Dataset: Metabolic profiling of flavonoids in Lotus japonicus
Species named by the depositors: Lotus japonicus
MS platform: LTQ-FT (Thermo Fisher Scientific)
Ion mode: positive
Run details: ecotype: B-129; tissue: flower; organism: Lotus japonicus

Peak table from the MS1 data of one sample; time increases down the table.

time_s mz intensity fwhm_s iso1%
847 830.292 8.3e4 9 42
847 524.197 1.8e4 10 -
848 434.202 7.4e4 8 21
849 249.206 2.0e4 5 -
849 270.155 1.9e4 8 -
850 266.232 1.7e4 4 -
851 828.276 4.8e4 7 38
851 551.855 2.4e4 3 -
852 271.186 8.5e4 3 -
852 365.105 3.2e4 3 -
854 664.229 3.7e4 15 -
854 669.184 2.4e4 10 -
857 249.206 2.6e4 16 -
863 1123.614 1.2e5 4 -
866 1125.624 7.9e4 3 -
866 1140.605 5.7e4 2 -
867 378.035 4.1e4 24 -
868 914.299 4.3e4 7 35
868 917.319 1.8e4 10 -
868 610.225 5.4e4 3 -
868 381.080 2.7e4 4 -
870 810.388 4.3e4 3 -
870 1142.663 2.3e4 4 -
871 249.206 2.2e4 4 -
872 610.226 6.7e4 3 -
872 916.315 4.8e4 12 -
876 666.245 6.6e4 8 28
876 649.218 4.8e4 8 30
876 671.200 4.5e4 7 22
877 561.839 2.9e4 184 27
877 249.206 2.3e4 5 -
877 687.174 1.9e4 8 -
878 377.042 4.2e4 3 -
879 321.101 8.7e4 3 -
880 810.390 3.3e4 3 -
883 268.104 1.7e4 4 -
884 380.030 4.8e4 3 -
885 249.206 2.3e4 7 -
886 321.099 5.1e4 6 33
886 642.194 2.1e4 14 -
888 207.159 8.4e4 3 -
888 492.157 2.6e4 3 -
888 641.190 9.1e4 13 -
889 611.291 2.4e4 4 -
889 321.099 5.6e4 5 -
892 266.232 1.7e4 10 -
893 610.266 7.2e4 5 -
895 378.035 3.7e4 19 -
895 249.206 2.4e4 6 -
895 271.190 1.1e5 3 -
895 641.181 8.1e4 4 -
898 379.890 5.2e4 3 -
898 381.081 2.4e4 3 -
900 376.038 4.4e4 8 -
901 249.206 3.1e4 7 -
902 551.351 2.5e4 87 -
903 378.035 3.9e4 5 -
903 669.185 2.4e4 12 37
903 569.826 1.8e4 96 -
904 664.229 3.8e4 22 -
905 609.269 1.1e5 4 -
907 270.154 2.3e4 4 -
908 365.106 4.9e4 3 -
908 275.110 1.7e4 6 -
910 271.189 9.4e4 3 -
910 360.151 6.8e4 3 -
910 381.080 3.9e4 3 -
912 266.232 1.7e4 6 -
913 1140.654 1.1e5 429 -
915 270.153 4.1e4 3 -
915 381.077 3.3e4 3 -
915 321.600 2.8e4 7 -
915 284.099 1.9e4 10 -
917 492.155 9.4e4 3 -
917 642.178 9.1e4 3 43
917 376.038 5.0e4 18 -
917 322.097 1.6e4 7 -
918 378.035 4.3e4 24 -
918 321.600 4.0e4 5 -
918 320.596 3.2e4 7 -
921 380.031 5.8e4 4 -
921 679.137 3.1e4 7 -
921 284.099 4.2e4 6 -
921 644.197 2.4e4 10 83
922 387.044 2.8e4 2 -
922 203.097 2.0e4 3 -
922 383.145 1.8e4 8 -
924 1141.657 6.8e4 87 -
925 266.232 1.9e4 5 -
928 249.206 2.6e4 8 -
928 380.032 4.0e4 3 -
928 540.608 2.7e4 4 -
928 811.915 2.0e4 3 -
932 295.150 2.1e4 6 -
933 360.150 1.9e4 23 -
934 266.232 1.8e4 9 -
938 271.188 1.0e5 3 -
939 300.105 2.5e4 8 -
940 577.221 1.8e4 7 -
940 610.274 5.8e4 5 -
940 574.215 3.4e4 4 -
944 378.035 4.4e4 29 -
944 266.232 1.9e4 9 -
944 360.150 1.7e4 6 -
945 365.108 7.7e4 3 -
945 295.150 6.3e4 12 -
946 249.206 2.5e4 7 -
946 611.289 2.0e4 3 -
947 1119.725 5.6e4 222 -
948 381.079 2.4e4 3 -
948 796.271 3.1e4 13 -
951 814.987 2.7e4 15 40
955 379.889 4.1e4 3 -
955 540.614 2.5e4 5 -
955 300.105 2.4e4 10 -
955 798.287 1.9e4 14 39
956 376.038 4.5e4 40 -
957 316.079 2.6e4 11 -
957 1189.803 1.6e4 9 -
958 336.311 1.7e4 9 -
962 353.084 1.9e4 8 -
963 377.039 4.0e4 3 -
966 378.035 5.1e4 14 -
966 376.038 5.0e4 24 -
966 266.232 2.1e4 9 -
967 249.206 2.6e4 8 -
969 349.132 1.9e4 4 -
970 1029.238 1.7e4 7 46
971 379.038 3.5e4 3 -
971 369.058 3.9e4 10 -
971 715.116 1.7e4 6 -
971 365.105 3.8e4 3 -
971 515.125 2.1e4 3 -
972 353.084 3.2e4 10 15
972 287.163 2.9e4 4 -
976 249.206 2.7e4 7 -
976 266.232 1.9e4 5 -
977 551.351 2.0e4 39 -
978 266.232 1.7e4 4 -
979 271.186 8.8e4 3 -
980 360.150 2.3e4 17 -
981 249.206 2.6e4 4 -
982 266.232 1.8e4 7 -
984 249.206 2.8e4 3 -
985 271.188 1.1e5 3 -
985 1120.728 1.9e4 77 -
989 538.127 1.9e4 8 -
990 810.392 5.0e4 6 -
990 391.143 3.9e4 2 -
991 610.273 9.1e4 4 -
992 378.035 5.0e4 15 -
992 561.697 2.7e4 10 39
993 814.991 1.8e4 3 -
993 265.139 1.1e5 11 12
993 495.218 8.6e4 7 19
993 522.178 7.9e4 7 43
993 517.200 7.7e4 8 21
993 286.069 5.8e4 7 -
993 376.038 4.6e4 15 -
993 506.705 2.3e4 8 -
993 512.245 2.0e4 10 -
993 548.129 1.8e4 9 -
993 398.625 1.8e4 12 -
994 540.607 3.8e4 3 -
994 390.639 3.4e4 10 -
994 526.175 2.6e4 7 51
994 249.206 2.6e4 7 -
995 365.105 4.1e4 5 -
995 561.831 1.7e4 16 -
997 381.080 2.0e4 3 -
999 286.128 6.3e4 6 15
999 249.206 2.5e4 6 -
1000 266.232 1.7e4 5 -
1001 360.150 5.2e4 3 -
1001 483.242 7.8e4 9 22
1001 499.216 1.7e4 6 -
1003 269.092 8.8e4 3 -
1004 1103.662 2.0e4 3 -
1005 231.134 1.7e4 4 -
1006 376.038 4.5e4 9 -
1006 569.826 1.7e4 164 98
1007 379.878 5.5e4 3 -
1008 265.137 6.7e4 3 -
1009 379.887 6.6e4 4 -
1009 1142.658 2.1e4 11 -
1009 336.311 5.8e4 13 -
1010 271.189 3.5e4 3 -
1010 249.206 2.0e4 4 -
1011 1188.800 9.5e4 10 76
1014 1140.602 7.2e4 4 -
1014 379.885 6.3e4 3 -
1015 376.038 4.4e4 18 -
1016 380.032 1.7e4 31 -
1019 249.206 2.5e4 8 -
1021 610.269 6.6e4 4 -
1022 1141.605 2.5e4 2 -
1024 265.139 8.0e4 3 -
1026 378.035 4.5e4 24 -
1026 551.351 2.4e4 101 -
1027 810.390 5.6e4 4 -
1027 379.884 4.8e4 3 -
1027 266.232 1.9e4 5 -
1029 271.187 1.1e5 3 -
1030 377.041 5.2e4 3 -
1030 376.038 4.7e4 17 -
1031 378.035 4.0e4 8 -
1031 249.206 3.0e4 8 -
1034 249.206 2.4e4 3 -
1038 249.206 2.7e4 5 -
1039 810.391 7.0e4 4 -
1039 365.105 4.9e4 3 -
1041 250.209 3.5e4 3 -
1042 540.612 2.1e4 4 -
1042 249.206 2.6e4 5 -
1042 266.232 2.3e4 6 -
1045 271.186 1.1e5 3 -
1046 379.879 4.7e4 3 -
1046 266.232 1.8e4 4 -
1047 377.043 3.4e4 3 -
1047 378.035 4.3e4 12 -
1048 271.188 1.1e5 3 -
1052 376.038 4.7e4 13 -
1053 365.104 3.1e4 3 -
1058 365.103 5.1e4 3 -
1058 377.044 4.2e4 4 -
1058 1141.610 3.0e4 4 -
1059 381.080 2.6e4 4 -
1059 249.206 3.1e4 7 -
1059 266.232 1.9e4 10 -
1062 360.150 2.9e4 6 -
1062 1141.604 2.7e4 3 -
1062 570.327 2.5e4 21 -
1062 295.152 2.4e4 4 -
1062 249.206 2.6e4 4 -
1063 379.040 3.4e4 3 -
1065 365.106 3.4e4 3 -
1067 610.270 6.8e4 3 -
1069 376.038 4.2e4 5 -
1069 249.206 3.2e4 9 -
1069 266.232 1.9e4 4 -
1070 377.042 3.6e4 3 -
1073 287.164 3.3e4 4 -
1073 266.232 2.1e4 5 -
1075 249.206 3.1e4 4 -
1077 284.110 4.8e4 5 -
1077 376.038 4.7e4 5 -
1077 266.232 2.1e4 8 -
1077 561.205 1.7e4 8 -
1078 411.660 5.8e4 3 -
1078 545.231 8.7e4 8 -
1078 542.223 5.0e4 6 46
1078 300.084 4.3e4 5 -
1079 279.155 1.2e5 8 9
1079 540.276 2.1e4 6 -
1079 550.209 6.9e4 3 -
1079 380.031 5.2e4 3 -
1079 444.147 4.0e4 5 -
1080 546.235 2.0e4 8 -
1080 609.268 1.7e4 12 -
1080 365.104 3.3e4 2 -
1082 249.206 2.8e4 8 -
1082 300.085 1.2e5 3 -
1083 376.038 4.9e4 5 -
1083 1126.687 3.4e4 40 -
1085 1126.648 2.5e4 2 -
1086 814.987 2.3e4 11 -
1086 376.038 5.0e4 7 -
1086 249.206 2.8e4 5 -
1087 816.984 2.4e4 26 -
1088 266.232 2.0e4 8 -
1090 1118.721 8.1e4 44 -
1090 378.035 4.4e4 12 -
1092 278.142 5.3e4 2 -
1092 277.139 9.0e4 7 -
1093 667.746 3.1e4 4 -
1093 249.206 2.7e4 3 -
1093 543.216 1.8e4 10 -
1093 408.639 1.7e4 8 -
1094 538.192 9.2e4 6 52
1094 282.095 5.5e4 8 -
1094 546.178 2.2e4 7 -
1095 530.203 1.9e4 7 59
1095 212.597 1.6e4 3 -
1096 541.200 6.7e4 9 22
1096 298.069 5.3e4 10 -
1096 427.207 4.0e4 13 -
1097 491.178 5.0e4 6 44
1097 212.596 3.5e4 6 -
1097 380.033 4.5e4 3 -
1098 358.090 1.7e4 8 -
1099 1266.773 3.2e4 16 94
1099 372.238 2.5e4 12 -
1099 415.288 2.2e4 12 -
1100 414.285 8.5e4 13 -
1100 508.202 6.7e4 21 25
1104 810.388 6.6e4 3 -
1104 342.113 4.9e4 3 -
1104 249.206 1.8e4 4 -
1105 250.208 3.7e4 3 -
1105 378.035 4.3e4 10 -
1108 282.095 9.4e4 3 -
1108 298.068 3.5e4 8 -
1110 570.319 1.9e4 6 -
1110 249.206 2.1e4 9 -
1112 378.035 4.5e4 7 -
1113 609.269 1.8e4 4 -
1116 358.088 3.0e4 3 -
1118 587.244 5.2e4 10 38
1118 249.206 2.5e4 4 -
1119 235.180 1.1e5 3 -
1119 444.149 1.1e5 5 -
1119 271.187 1.0e5 3 -
1119 376.038 4.4e4 3 -
1119 460.121 3.5e4 9 -
1120 360.152 3.7e4 3 -
1120 816.984 2.3e4 25 -
1121 445.150 2.5e4 3 -
1121 439.192 4.7e4 11 20
1121 814.987 2.2e4 23 -
1122 271.186 1.1e5 3 -
1122 249.206 2.5e4 6 -
1123 378.035 4.6e4 8 -
1123 266.232 1.9e4 11 -
1124 1120.728 2.2e4 37 -
1125 427.207 4.0e4 15 -
1125 300.082 6.4e4 3 -
1126 365.106 2.3e4 3 -
1127 545.231 2.2e4 9 -
1128 376.038 5.1e4 46 -
1128 279.155 4.8e4 12 -
1128 378.035 4.7e4 7 -
1128 249.206 2.5e4 4 -
1128 380.032 1.7e4 32 -
1129 1139.609 1.0e5 3 -
1130 266.232 2.1e4 4 -
1131 379.036 5.1e4 3 -
1131 277.139 4.0e4 5 -
1133 378.035 5.0e4 4 -
1133 282.094 3.9e4 5 -
1133 298.068 2.2e4 5 -
1134 543.216 3.1e4 8 -
1135 249.206 2.5e4 5 -
1136 365.108 2.5e4 3 -
1136 539.701 1.7e4 6 -
1138 810.396 4.6e4 3 -
1139 521.234 2.9e4 15 -
1140 551.679 7.3e4 2 -
1140 377.041 3.9e4 3 -
1140 426.195 2.2e4 16 -
1141 283.098 1.9e4 6 -
1142 408.639 5.0e4 25 30
1142 539.195 4.9e4 19 -
1142 269.096 2.5e4 15 -
1143 425.192 1.0e5 17 -
1143 675.730 5.0e4 12 -
1143 659.756 3.0e4 17 -
1143 259.609 2.8e4 5 44
1143 249.206 2.3e4 9 -
1143 547.181 3.6e4 8 -
1144 536.245 1.0e5 18 -
1144 797.297 3.1e4 18 99
1144 550.677 2.7e4 18 -
1144 270.600 2.7e4 9 -
1144 333.873 2.2e4 15 -
1144 269.095 1.9e4 10 -
1144 420.622 1.8e4 13 -
1144 446.161 9.1e4 2 -
1144 420.144 5.5e4 3 -
1144 530.203 7.4e4 19 57
1144 541.191 4.9e4 17 -
1144 551.173 3.3e4 13 -
1144 441.208 2.0e4 6 -
1145 365.106 2.8e4 5 -
1145 537.248 2.8e4 14 -
1145 260.113 1.8e4 4 -
1145 422.166 1.7e4 12 -
1146 669.248 2.0e4 9 -
1146 546.680 8.1e4 18 -
1146 557.174 5.9e4 20 -
1146 676.233 3.7e4 14 -
1146 660.258 2.5e4 10 -
1146 679.728 2.0e4 10 -
1146 552.173 1.8e4 11 -
1147 550.175 5.7e4 18 -
1148 299.072 5.3e4 3 -
1148 668.748 4.2e4 17 -
1148 572.130 2.0e4 15 -
1148 1101.654 1.8e4 17 -
1148 563.183 1.7e4 19 -
1149 558.178 1.9e4 13 -
1151 1125.640 9.5e4 4 -
1151 579.697 2.4e4 23 -
1152 416.625 2.9e4 9 -
1152 550.849 1.7e4 22 -
1153 299.072 1.7e4 7 -
1153 580.199 3.0e4 3 -
1154 304.641 1.7e4 15 -
1154 610.284 1.2e5 90 -
1155 365.106 2.0e4 3 -
1156 378.035 4.9e4 21 -
